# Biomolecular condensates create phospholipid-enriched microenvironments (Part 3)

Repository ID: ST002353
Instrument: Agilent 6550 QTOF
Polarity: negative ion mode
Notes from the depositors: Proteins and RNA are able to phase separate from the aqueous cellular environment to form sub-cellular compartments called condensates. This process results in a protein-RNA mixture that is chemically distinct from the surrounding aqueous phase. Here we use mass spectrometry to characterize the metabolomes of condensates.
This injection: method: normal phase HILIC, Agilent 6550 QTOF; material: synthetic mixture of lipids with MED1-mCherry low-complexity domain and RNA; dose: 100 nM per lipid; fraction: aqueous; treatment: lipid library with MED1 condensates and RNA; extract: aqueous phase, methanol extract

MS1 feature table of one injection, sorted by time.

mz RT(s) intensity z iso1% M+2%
534.003 154 2.2e4 - - -
536.003 154 1.3e4 - - -
294.181 155 1.1e4 - - -
132.868 156 2.2e4 - - -
204.050 156 1.3e4 - - -
205.033 156 8.6e3 - - -
514.056 157 2.5e4 - - -
179.056 157 1.6e4 - - -
397.021 157 1.1e4 - - -
171.042 157 9.7e3 - - -
595.053 158 3.7e4 - - -
483.048 158 1.4e4 - - -
432.224 158 1.2e4 - - -
191.057 158 1.0e4 - - -
196.030 158 9.9e3 - - -
399.016 158 9.0e3 - - -
365.223 159 3.1e4 - - -
802.089 159 1.8e4 - - -
234.065 159 1.1e4 - - -
96.923 160 2.9e4 - - -
325.015 160 1.2e4 - - -
218.009 161 2.7e4 - - -
267.064 162 3.1e4 - - -
218.948 162 2.0e4 - - -
340.003 163 4.1e4 - - -
281.044 163 3.6e4 - - -
259.084 163 3.1e4 - - -
469.136 164 3.5e4 - - -
120.067 164 3.4e4 - - -
427.030 165 3.3e4 - - -
665.354 165 3.0e4 - - -
170.008 165 2.6e4 - - -
202.998 166 4.1e4 - - -
285.002 166 4.0e4 - - -
235.003 166 3.6e4 - - -
119.035 167 4.1e4 - - -
255.088 167 3.1e4 - - -
607.143 168 3.2e4 - - -
919.227 169 3.8e4 - - -
44.997 170 2.5e4 - - -
